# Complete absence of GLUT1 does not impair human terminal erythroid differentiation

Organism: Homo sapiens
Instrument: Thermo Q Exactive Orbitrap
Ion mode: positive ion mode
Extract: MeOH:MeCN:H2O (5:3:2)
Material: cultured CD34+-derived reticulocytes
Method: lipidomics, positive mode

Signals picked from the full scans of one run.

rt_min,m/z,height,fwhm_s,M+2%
0.26,378.8420,1.3e6,4,-
0.26,302.9122,1.2e6,5,-
0.26,238.8625,1.2e6,8,-
0.26,318.8864,1.1e6,5,-
0.26,291.0712,1.1e6,5,-
0.26,296.8209,9.7e5,5,-
0.26,372.9761,9.3e5,6,-
0.26,162.9508,8.9e5,5,-
0.26,354.7797,8.8e5,7,-
0.26,356.7766,8.5e5,7,-
0.26,394.8160,8.1e5,6,-
0.26,205.0682,8.0e5,5,-
0.26,462.8419,7.3e5,5,-
0.26,244.0790,7.3e5,5,-
0.26,298.8181,6.8e5,5,-
0.26,302.8289,5.9e5,6,-
0.26,135.0028,5.7e5,5,-
0.26,496.9639,5.6e5,5,-
0.26,372.7506,5.2e5,5,-
0.26,189.1596,5.1e5,11,-
0.26,480.9902,5.0e5,6,-
0.26,370.7534,4.8e5,6,-
0.26,304.8257,4.5e5,7,-
0.26,240.8594,4.5e5,7,-
0.26,164.0292,4.1e5,7,-
0.26,374.9730,4.1e5,6,-
0.28,299.0436,4.7e7,6,9
0.28,260.9278,1.7e7,6,39
0.28,244.9538,1.7e7,7,33
0.28,315.0174,9.3e6,6,-
0.28,447.0757,4.4e6,5,-
0.28,463.0497,3.6e6,5,-
0.28,263.1364,3.4e6,5,-
0.28,482.8925,2.7e6,5,-
0.28,400.8894,2.1e6,5,-
0.28,279.1104,2.0e6,4,-
0.28,484.8893,2.0e6,5,-
0.28,277.1046,2.0e6,6,-
0.28,466.9187,1.9e6,6,-
0.28,384.9153,1.5e6,5,-
0.28,317.0153,1.4e6,6,-
0.28,268.8312,1.4e6,4,-
0.28,476.8191,1.4e6,5,-
0.28,416.8631,1.3e6,5,-
0.28,474.8220,1.3e6,5,-
0.28,559.1243,1.2e6,7,-
0.28,468.9156,1.2e6,5,-
0.28,326.9568,1.1e6,6,-
0.28,540.8508,1.1e6,5,-
0.28,270.8284,1.1e6,4,-
0.28,418.8603,9.9e5,5,-
0.28,423.0311,9.7e5,7,-
0.28,386.9121,9.4e5,5,-
0.28,439.0053,9.3e5,6,-
0.28,548.9217,8.9e5,5,-
0.28,556.8249,8.6e5,4,-
0.28,134.0188,8.4e5,7,-
0.28,156.0420,8.4e5,4,-
0.28,140.0681,8.3e5,6,-
0.28,320.8834,7.7e5,5,-
0.28,558.8222,7.5e5,5,-
0.28,321.1307,7.2e5,6,-
0.28,318.8029,6.7e5,6,-
0.28,492.7926,6.2e5,4,-
0.28,550.9187,6.2e5,5,-
0.28,638.8275,5.9e5,5,-
0.28,505.0345,5.9e5,5,-
0.28,225.0344,5.1e5,8,-
0.28,490.7960,4.9e5,4,-
0.28,454.9791,4.8e5,6,-
0.28,307.0451,4.7e5,5,-
0.28,441.0022,4.6e5,5,-
0.28,233.0785,4.3e5,6,-
0.28,246.8675,4.1e5,7,-
0.28,264.9228,3.9e5,5,-
0.28,328.9538,3.3e5,5,-
0.28,135.9771,3.2e5,5,-
0.30,433.0042,1.5e7,6,-
0.30,515.0074,9.7e6,6,-
0.30,276.9017,8.9e6,6,-
0.30,365.0728,5.5e6,5,-
0.30,180.9038,4.8e6,11,-
0.30,424.9336,4.8e6,5,-
0.30,506.9371,4.8e6,5,36
0.30,597.0103,4.4e6,6,-
0.30,408.9598,4.0e6,6,-
0.30,381.0466,3.9e6,5,-
0.30,278.8991,3.9e6,6,-
0.30,292.8755,3.7e6,5,-
0.30,490.9629,3.3e6,5,-
0.30,522.9109,3.1e6,5,-
0.30,440.9077,3.0e6,6,-
0.30,588.9399,2.6e6,4,-
0.30,294.8732,2.2e6,5,-
0.30,604.9138,2.1e6,4,-
0.30,679.0129,2.1e6,5,-
0.30,426.9309,1.9e6,5,-
0.30,498.8664,1.8e6,5,-
0.30,670.9427,1.6e6,4,-
0.30,572.9659,1.6e6,5,-
0.30,686.9165,1.6e6,4,-
0.30,564.8956,1.5e6,5,-
0.30,524.9078,1.4e6,4,-
0.30,500.8633,1.4e6,5,-
0.30,342.9308,1.4e6,5,-
0.30,538.8847,1.4e6,5,-
0.30,442.9048,1.3e6,5,-
0.30,298.0249,1.3e6,5,-
0.30,620.8876,1.2e6,4,-
0.30,410.9566,1.2e6,5,-
0.30,580.8693,1.2e6,5,-
0.30,590.9376,1.1e6,4,-
0.30,768.9189,1.1e6,4,-
0.30,752.9455,1.1e6,4,-
0.30,761.0158,1.1e6,5,-
0.30,654.9688,1.1e6,4,-
0.30,456.8816,1.0e6,5,-
0.30,646.8983,1.0e6,5,-
0.30,662.8722,1.0e6,4,-
0.30,566.8929,1.0e6,5,-
0.30,284.0091,9.6e5,5,-
0.30,358.9046,9.1e5,5,-
0.30,492.9596,9.0e5,5,-
0.30,606.9118,8.6e5,5,-
0.30,702.8905,7.9e5,4,-
0.30,540.8819,7.4e5,5,-
0.30,664.8698,6.5e5,4,-
0.30,299.9830,6.5e5,4,-
0.30,521.0085,6.5e5,6,-
0.30,744.8750,6.3e5,4,-
0.30,326.8732,6.3e5,6,-
0.30,516.8373,6.2e5,4,-
0.30,672.9406,6.2e5,4,-
0.30,688.9141,6.1e5,4,-
0.30,458.8787,6.0e5,5,-
0.30,596.8432,5.7e5,4,-
0.30,736.9710,5.7e5,5,-
0.30,834.9466,5.4e5,7,-
0.30,574.9634,5.0e5,4,-
0.30,603.0111,4.8e5,4,-
0.30,198.8759,4.1e5,8,-
0.30,622.8852,4.1e5,5,-
0.30,360.9015,3.9e5,5,-
0.32,268.9981,5.7e7,6,1
0.32,284.9721,4.5e7,5,7
0.32,186.9952,2.2e7,7,-
0.32,202.9691,1.5e7,6,7
0.32,448.9781,1.5e7,5,7
0.32,300.9460,1.4e7,5,15
0.32,366.9752,1.0e7,5,-
0.32,530.9813,9.9e6,5,-
0.32,136.9401,8.4e6,6,-
0.32,464.9522,7.4e6,5,-
0.32,351.0012,7.0e6,6,-
0.32,218.9431,6.9e6,5,-
0.32,546.9552,5.5e6,5,-
0.32,382.9490,5.3e6,5,-
0.32,612.9841,4.5e6,5,-
0.32,628.9580,2.9e6,5,-
0.32,196.8778,2.9e6,10,-
0.32,316.9200,2.8e6,5,-
0.32,694.9870,2.2e6,5,-
0.32,562.9290,2.0e6,5,-
0.32,480.9262,2.0e6,5,-
0.32,366.8918,1.6e6,5,-
0.32,710.9607,1.6e6,5,-
0.32,398.9231,1.4e6,5,-
0.32,138.9382,1.3e6,6,-
0.32,776.9896,1.2e6,5,-
0.32,350.9178,1.2e6,5,-
0.32,466.9498,1.0e6,5,-
0.32,342.8473,1.0e6,6,-
0.32,220.9412,9.6e5,6,-
0.32,308.9332,8.3e5,5,-
0.32,262.9067,8.0e5,10,-
0.32,382.8655,7.7e5,5,-
0.32,234.9170,7.5e5,4,-
0.32,246.9330,7.4e5,6,-
0.32,292.9592,6.7e5,5,-
0.32,344.9099,6.4e5,5,-
0.32,160.9013,5.7e5,5,-
0.32,358.8211,5.6e5,6,-
0.32,146.0187,5.5e5,6,-
0.32,226.9876,5.0e5,5,-
0.32,328.9359,4.4e5,4,-
0.32,344.8444,3.9e5,5,-
0.32,508.9157,3.6e5,4,-
0.32,360.8838,3.6e5,4,-
0.32,320.8655,2.2e5,5,-
0.34,144.9273,7.7e5,5,-
0.34,212.8516,6.1e5,8,-
0.34,158.9219,4.2e5,13,-
0.34,370.8680,3.5e5,7,-
0.34,278.8811,3.2e5,6,-
0.34,191.0765,3.0e5,7,-
0.34,354.8941,2.8e5,7,-
0.34,174.8958,2.3e5,6,-
0.34,331.2087,2.0e5,6,-
0.36,310.9302,7.8e5,11,-
0.36,485.3582,6.2e5,5,-
